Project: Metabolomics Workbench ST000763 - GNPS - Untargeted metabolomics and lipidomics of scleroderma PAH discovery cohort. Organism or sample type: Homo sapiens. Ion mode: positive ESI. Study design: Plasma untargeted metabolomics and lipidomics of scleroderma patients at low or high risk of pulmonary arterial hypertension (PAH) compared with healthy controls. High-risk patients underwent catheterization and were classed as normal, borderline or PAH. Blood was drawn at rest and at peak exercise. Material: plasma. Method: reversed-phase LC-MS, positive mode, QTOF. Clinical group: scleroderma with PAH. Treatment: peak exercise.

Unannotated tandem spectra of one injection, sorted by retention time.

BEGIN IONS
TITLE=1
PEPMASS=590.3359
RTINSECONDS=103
100.1131 58
183.0414 93
229.0024 255
379.1079 95
435.1700 999
491.2324 556
590.3373 815
END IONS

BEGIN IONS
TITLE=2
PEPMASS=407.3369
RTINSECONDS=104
59.0740 73
88.1127 177
89.0621 89
100.1142 177
101.1193 95
125.0990 106
133.0880 286
149.0248 86
151.0952 116
223.0646 141
224.0691 141
239.1489 999
243.0312 74
253.2541 94
282.0485 159
286.9263 280
308.2713 166
347.1880 264
347.2150 88
362.2064 180
365.2130 90
389.3234 93
END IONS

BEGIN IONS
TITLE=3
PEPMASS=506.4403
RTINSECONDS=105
83.0869 13
88.0813 6
100.1130 134
239.1525 28
369.1698 17
407.2195 9
407.3389 24
461.1858 41
471.3439 11
488.3084 8
488.4090 13
489.2071 8
489.3226 8
506.4404 999
END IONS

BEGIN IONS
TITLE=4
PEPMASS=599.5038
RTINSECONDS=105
59.0633 134
319.1925 171
581.3392 16
599.4999 999
END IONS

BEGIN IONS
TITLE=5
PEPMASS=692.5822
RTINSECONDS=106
100.1134 91
104.1085 12
184.0733 23
262.0807 6
279.2289 5
552.3185 105
552.8268 27
557.4550 22
575.4407 9
575.4617 13
593.2703 10
593.4715 21
603.1682 19
632.4160 26
634.4476 8
674.4333 26
692.5798 999
END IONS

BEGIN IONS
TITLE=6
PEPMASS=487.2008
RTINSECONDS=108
100.1113 8
157.0662 7
171.1409 6
190.1540 6
219.0551 100
219.0811 6
247.1697 9
263.1254 7
280.9988 6
319.2026 6
353.1308 59
426.2596 10
429.2390 14
434.3645 16
434.3793 20
443.3226 28
444.2685 5
469.2772 8
470.2678 6
470.3876 27
485.6552 10
487.1996 999
END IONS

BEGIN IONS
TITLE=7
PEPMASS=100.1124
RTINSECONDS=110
53.0429 50
55.0581 999
83.0876 754
100.1142 637
END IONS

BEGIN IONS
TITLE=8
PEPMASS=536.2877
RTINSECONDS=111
165.0296 50
183.0415 90
229.0031 299
379.1100 63
435.1687 999
491.2341 297
501.3953 43
519.4071 78
536.2883 289
END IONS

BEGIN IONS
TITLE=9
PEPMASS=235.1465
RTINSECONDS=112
57.0712 51
179.1061 148
189.0725 50
190.0751 41
205.1038 436
218.1085 136
219.1155 148
220.1242 999
END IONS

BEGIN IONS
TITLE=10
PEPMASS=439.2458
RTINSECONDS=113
319.1953 999
379.2173 149
439.2493 350
END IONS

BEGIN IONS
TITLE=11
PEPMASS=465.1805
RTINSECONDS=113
112.9996 28
117.0092 35
147.0180 35
195.0421 56
197.0734 43
213.0514 173
220.1247 115
223.1651 25
225.0688 34
235.1472 323
237.1628 65
259.0127 328
281.1088 23
313.1332 46
331.1432 212
377.0917 30
387.1972 26
409.1147 100
430.3373 27
433.1519 56
448.3450 60
465.1783 999
END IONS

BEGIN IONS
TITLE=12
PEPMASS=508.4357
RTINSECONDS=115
59.0646 32
83.0886 29
100.1137 340
229.0020 64
367.2818 188
379.1099 20
409.3331 14
435.1716 177
435.2140 29
448.2808 29
455.3458 17
473.3697 30
491.2349 80
491.2793 18
491.3680 17
508.4352 999
END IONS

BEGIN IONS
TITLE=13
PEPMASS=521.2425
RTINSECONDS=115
195.0419 50
213.0524 185
259.0136 316
314.1266 42
401.1950 75
447.1801 64
448.1964 107
465.1801 999
467.3904 61
485.3962 40
503.4083 224
504.2603 298
510.3509 40
521.2483 164
END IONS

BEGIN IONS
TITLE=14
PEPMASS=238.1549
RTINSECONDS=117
84.0826 272
87.0484 36
95.0248 47
112.0476 91
113.0326 30
126.0694 32
136.0688 22
137.0353 78
137.0733 89
137.0865 56
151.1091 23
154.0274 107
154.0631 65
154.0960 71
161.0636 48
179.0751 26
196.1026 120
196.1451 260
196.9208 40
221.1467 348
221.1799 28
238.1576 999
END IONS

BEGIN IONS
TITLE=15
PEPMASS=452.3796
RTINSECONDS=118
84.0885 73
85.0306 124
100.1125 295
133.0858 146
163.1193 58
177.1124 60
195.1359 63
239.1473 766
267.1332 129
279.2357 264
319.2526 61
353.3097 149
353.3255 199
353.3475 64
389.3445 460
393.1679 90
399.3222 422
417.2574 69
417.3389 999
434.3650 47
435.1550 515
435.3565 865
END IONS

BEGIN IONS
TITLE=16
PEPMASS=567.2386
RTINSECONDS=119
59.0627 102
100.1134 8
195.0439 13
213.0460 25
214.0594 23
259.0113 39
260.0185 11
403.2872 26
447.2777 141
465.1876 39
466.1803 183
507.2777 16
507.3164 35
507.3610 12
509.3734 24
522.2424 61
526.2290 8
531.4189 20
532.4410 8
549.4521 63
565.4177 12
567.2391 999
END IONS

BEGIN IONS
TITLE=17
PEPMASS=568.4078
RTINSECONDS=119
184.0733 110
492.3450 69
510.3549 999
568.4078 142
END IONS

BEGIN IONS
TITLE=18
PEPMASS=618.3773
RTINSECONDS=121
88.0769 213
88.1135 999
119.0860 258
133.0659 57
263.1284 119
307.1183 41
397.2030 147
411.1810 71
531.2735 909
END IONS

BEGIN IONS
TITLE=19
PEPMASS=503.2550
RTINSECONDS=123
83.0510 39
133.0663 40
171.1158 38
175.0178 50
227.0454 38
257.0585 62
283.1044 32
313.1200 353
369.1869 33
444.2596 36
447.1913 633
467.3826 30
485.3936 60
503.2564 999
END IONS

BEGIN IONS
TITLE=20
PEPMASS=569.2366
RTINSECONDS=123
100.1149 14
184.0721 59
397.0686 20
453.1105 22
455.1316 12
493.3424 16
509.1832 110
509.2921 22
510.3562 84
511.1952 17
511.3562 300
569.2307 999
END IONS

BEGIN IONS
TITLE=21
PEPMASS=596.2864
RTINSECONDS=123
88.0787 64
88.1125 164
100.1138 30
405.3695 14
415.1815 56
476.2558 30
497.3885 72
509.1701 10
533.2514 21
536.1937 16
536.2600 21
536.3032 27
536.3694 32
537.3071 11
543.4490 22
560.4882 90
561.4802 38
578.4631 17
578.4908 115
579.1688 17
579.5187 17
596.2803 999
END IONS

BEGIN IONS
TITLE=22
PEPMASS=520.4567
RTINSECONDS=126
83.0863 8
100.1131 159
184.0719 22
227.0443 13
239.1499 15
313.1222 49
421.3550 12
447.1912 62
502.3300 18
503.2567 199
503.4105 10
520.4569 999
END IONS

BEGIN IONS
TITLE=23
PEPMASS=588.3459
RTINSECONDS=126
100.1134 443
377.0914 126
433.1539 999
532.2556 43
END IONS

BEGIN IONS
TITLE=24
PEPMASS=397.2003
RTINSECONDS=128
119.0849 448
133.0686 60
135.0789 50
199.1116 34
263.1298 113
279.2105 36
295.1917 219
296.1968 686
315.1679 41
337.2222 56
356.2119 164
356.2605 43
379.3303 34
380.3276 39
397.1983 999
END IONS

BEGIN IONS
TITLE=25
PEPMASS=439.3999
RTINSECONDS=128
89.0606 197
90.0627 41
133.0862 305
134.0898 90
177.1136 75
178.1150 42
195.1214 40
239.1486 998
240.1517 767
421.3560 49
422.3547 999
END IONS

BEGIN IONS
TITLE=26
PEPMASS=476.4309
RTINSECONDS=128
83.0876 20
100.1136 211
295.1946 211
296.1969 399
355.2174 65
356.2193 135
356.2548 24
377.3177 25
416.2380 17
416.2776 33
476.4303 999
END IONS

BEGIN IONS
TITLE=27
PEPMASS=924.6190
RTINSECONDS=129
195.1219 247
377.3267 572
394.3520 999
531.2775 58
924.6227 231
END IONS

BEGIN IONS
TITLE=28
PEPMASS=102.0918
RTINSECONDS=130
58.0684 68
60.0476 999
60.0841 70
74.0990 43
102.0933 753
END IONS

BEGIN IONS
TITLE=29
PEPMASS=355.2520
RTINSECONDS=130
295.1949 999
END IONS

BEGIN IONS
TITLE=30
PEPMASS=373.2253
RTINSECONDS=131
246.2327 65
264.2438 177
271.9335 78
290.1199 97
295.1961 999
338.2826 81
355.2147 120
356.1133 189
356.2914 120
END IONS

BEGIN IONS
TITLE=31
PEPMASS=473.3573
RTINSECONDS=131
59.0627 36
295.1933 112
353.1516 51
353.2159 6
353.2411 56
354.2330 15
355.2150 19
371.2422 5
377.1966 15
413.1711 14
413.2134 5
413.2438 8
413.2631 21
432.3076 6
473.3578 999
END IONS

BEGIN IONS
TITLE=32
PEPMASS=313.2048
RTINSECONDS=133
91.0557 275
149.0241 331
205.0867 102
295.1959 999
313.2055 73
END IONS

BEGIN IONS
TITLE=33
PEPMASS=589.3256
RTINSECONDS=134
59.0635 104
311.2538 6
529.2990 5
531.2781 13
587.4449 8
589.3275 999
END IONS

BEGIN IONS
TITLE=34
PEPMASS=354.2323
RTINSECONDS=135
59.0534 61
84.0858 75
88.1154 56
100.1131 202
103.0797 75
175.1306 108
216.1510 65
252.1777 59
253.1182 47
253.1505 94
255.1525 101
294.2040 51
295.1960 999
296.1949 51
336.3090 136
337.2223 75
337.2401 41
354.2319 501
END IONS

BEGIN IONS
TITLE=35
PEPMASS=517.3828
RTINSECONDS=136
100.1132 13
167.0351 10
215.1407 18
223.0532 30
237.1444 123
239.1616 70
279.1029 16
293.2104 21
301.2157 35
303.2262 40
321.2386 17
349.0602 19
353.2613 23
369.1633 30
405.1186 75
457.1783 11
457.2441 46
458.3069 12
461.1831 249
476.1595 12
515.7431 12
517.3834 999
END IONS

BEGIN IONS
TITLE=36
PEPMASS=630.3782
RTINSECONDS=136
100.1132 92
119.0859 107
133.0650 29
263.1267 44
307.1175 21
397.2014 75
411.1820 31
416.2568 21
417.2563 21
531.2747 405
630.3788 999
END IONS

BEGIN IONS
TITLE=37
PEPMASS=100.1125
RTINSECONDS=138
53.0426 41
55.0582 999
83.0879 761
100.1144 608
END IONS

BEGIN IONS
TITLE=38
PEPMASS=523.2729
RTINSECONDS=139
59.0630 135
104.1081 31
184.0722 101
185.0735 48
321.2034 24
331.1446 74
345.2755 30
363.3032 25
403.2141 536
463.2188 180
463.2861 34
478.1864 45
479.2228 37
482.1844 37
487.4085 106
505.4220 279
506.4256 82
523.2706 999
END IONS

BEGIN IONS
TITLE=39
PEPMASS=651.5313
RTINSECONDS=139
59.0632 97
184.0729 573
185.0756 116
634.3681 28
651.5272 999
END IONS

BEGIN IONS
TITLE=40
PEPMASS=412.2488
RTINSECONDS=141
83.0880 76
88.1108 58
100.1134 856
335.1761 46
376.3184 107
412.2482 999
END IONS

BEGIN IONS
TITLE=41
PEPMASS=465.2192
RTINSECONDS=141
119.0834 94
131.0830 76
220.1234 402
223.1486 202
225.0648 63
235.1485 945
237.1650 241
259.0169 50
281.1118 127
293.3098 73
299.1168 40
313.1413 68
331.1443 999
361.1874 50
361.2039 95
405.2078 81
405.2305 47
447.3112 148
465.2168 339
END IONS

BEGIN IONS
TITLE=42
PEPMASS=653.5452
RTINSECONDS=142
59.0629 107
371.2238 24
593.2921 5
593.4158 11
593.4905 11
636.2906 15
636.3008 8
651.4254 9
653.5453 999
END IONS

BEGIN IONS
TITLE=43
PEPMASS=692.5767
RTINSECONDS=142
100.1134 129
184.0711 78
279.2320 34
295.1202 105
321.2272 32
407.2310 36
407.2538 41
409.2957 20
541.3148 195
545.2589 35
575.4619 36
593.4719 59
617.4596 31
632.4194 25
632.4443 89
634.4371 26
675.3619 65
675.3862 175
675.4114 20
675.5365 53
690.3870 27
692.5836 999
END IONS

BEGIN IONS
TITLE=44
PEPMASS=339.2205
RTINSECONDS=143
158.9977 68
238.1561 45
256.1590 40
321.2113 999
END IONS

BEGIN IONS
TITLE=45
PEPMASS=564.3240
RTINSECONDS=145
100.1141 21
219.1716 43
220.1249 33
223.1455 31
235.1479 203
237.1664 15
282.1648 19
313.1363 36
323.2225 25
331.1463 227
423.2913 50
459.2235 16
465.2166 37
493.4050 22
504.2938 19
505.2394 24
505.2595 56
529.4161 68
529.4357 25
547.2917 15
547.4340 94
564.3254 999
END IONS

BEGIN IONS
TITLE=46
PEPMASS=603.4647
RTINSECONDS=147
321.2105 999
603.4638 816
END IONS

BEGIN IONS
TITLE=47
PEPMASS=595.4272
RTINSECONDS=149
100.1121 23
279.2317 87
297.2442 20
315.2491 24
316.1941 25
319.1923 25
391.3453 19
391.3603 47
405.3758 36
435.1766 21
435.3492 106
436.1661 49
475.3018 36
535.2413 83
535.3293 57
535.3618 36
542.4570 21
559.4691 270
560.4714 323
577.4791 380
578.4783 85
595.4321 999
END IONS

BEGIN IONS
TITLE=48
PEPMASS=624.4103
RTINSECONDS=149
59.0636 181
100.1140 41
184.0746 45
279.2228 25
365.3395 23
465.1782 87
520.2700 75
524.3651 62
525.3739 69
562.3123 75
564.1825 21
564.3133 43
564.4034 57
571.4706 21
589.4225 29
589.4730 29
606.3029 22
606.3811 37
606.5175 22
607.3390 22
607.4555 63
624.4127 999
END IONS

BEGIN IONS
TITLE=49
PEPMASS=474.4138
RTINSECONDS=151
59.0644 117
83.0875 54
100.1128 999
119.0845 61
294.2440 315
313.2003 118
354.2304 84
354.2573 84
354.2729 42
354.2928 63
373.2068 143
377.3313 43
385.2852 44
391.2171 88
414.3069 68
414.3457 90
414.3683 113
457.3104 48
474.4093 875
END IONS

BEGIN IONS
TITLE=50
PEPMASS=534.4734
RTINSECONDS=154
83.0913 8
100.1139 102
119.0852 62
120.0889 56
121.0899 9
133.0596 18
134.0687 19
265.1326 8
310.1231 9
398.2132 10
399.2038 13
400.2108 21
414.1675 12
414.1962 15
433.1510 28
435.3725 16
463.3545 10
517.2281 11
517.3877 22
517.4127 8
517.4345 18
534.4719 999
END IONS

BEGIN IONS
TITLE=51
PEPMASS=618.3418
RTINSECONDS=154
88.0770 108
88.1136 514
119.0861 210
133.0659 47
263.1277 66
307.1167 46
397.2049 145
411.1823 63
531.2733 999
END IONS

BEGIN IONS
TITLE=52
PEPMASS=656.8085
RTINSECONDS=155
525.1774 67
526.1822 42
527.1857 95
581.2408 291
582.2474 95
583.2488 373
637.3060 841
638.3121 43
639.3120 999
640.3179 75
654.3300 119
656.8066 300
END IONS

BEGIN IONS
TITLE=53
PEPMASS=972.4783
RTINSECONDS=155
581.2438 139
637.3056 999
654.3325 318
972.4799 268
END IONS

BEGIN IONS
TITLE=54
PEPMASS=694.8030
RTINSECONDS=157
59.0635 303
100.1133 215
525.1719 78
525.2011 42
579.5351 820
581.2382 432
634.4537 41
637.3036 999
654.3285 180
656.2766 386
686.2883 424
694.7991 807
END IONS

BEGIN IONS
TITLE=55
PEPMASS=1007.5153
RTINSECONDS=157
369.2967 113
370.2995 69
371.3053 50
581.2418 105
637.3011 999
654.3303 216
724.3967 790
947.5081 275
1007.5123 338
END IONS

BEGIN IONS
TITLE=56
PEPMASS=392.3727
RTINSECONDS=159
71.0880 7
89.0572 10
100.1119 18
113.1343 7
133.0900 16
149.0243 175
150.0265 103
151.0981 104
167.0354 26
168.0307 12
195.1238 19
208.1060 10
271.9431 39
280.1547 19
309.1623 32
309.1953 32
347.3179 29
392.3740 999
END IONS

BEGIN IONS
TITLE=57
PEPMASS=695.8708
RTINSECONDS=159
59.0635 146
100.1133 78
525.1777 54
581.2470 254
582.2479 182
637.3051 999
638.3104 878
654.3297 378
655.3367 287
695.8773 69
END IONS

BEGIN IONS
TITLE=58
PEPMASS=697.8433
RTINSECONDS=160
100.1130 89
525.1813 97
581.2425 343
582.2513 113
637.3038 999
638.1590 60
638.3079 410
659.2881 595
697.8459 134
END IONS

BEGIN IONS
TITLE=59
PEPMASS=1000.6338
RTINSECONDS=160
151.0965 413
347.3165 497
364.3434 999
637.3040 88
659.2903 63
1000.6448 607
END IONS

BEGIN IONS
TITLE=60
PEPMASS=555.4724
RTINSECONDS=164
59.0633 139
100.1125 24
119.0871 11
143.1507 6
241.2018 6
327.2023 38
328.2064 9
419.1887 17
420.1829 35
421.1832 46
476.1574 7
502.4315 9
520.3734 7
520.4458 14
553.4728 7
555.4718 999
END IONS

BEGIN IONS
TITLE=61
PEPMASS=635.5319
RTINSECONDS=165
59.0627 99
319.2025 36
337.2066 108
353.2031 28
355.2155 668
494.4076 30
553.2526 100
553.2706 39
575.2890 61
635.5328 999
END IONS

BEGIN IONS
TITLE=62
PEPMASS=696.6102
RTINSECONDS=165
59.0628 16
83.0873 9
100.1131 135
281.2479 23
299.2578 9
309.2783 20
317.2661 14
356.2264 7
579.4985 15
581.5427 19
636.3624 6
636.4548 39
679.4931 6
694.3719 7
694.4092 8
696.6128 999
END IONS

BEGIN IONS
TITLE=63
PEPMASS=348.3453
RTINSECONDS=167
83.0884 19
98.9851 176
100.1139 108
113.0602 172
133.0647 35
174.9910 70
176.9884 59
183.9907 26
195.1398 27
228.0182 32
252.9952 91
254.9961 29
265.1573 30
303.2818 30
306.1932 45
313.2635 61
313.2764 48
331.0041 378
331.1590 65
331.2317 20
331.2817 39
348.3469 999
END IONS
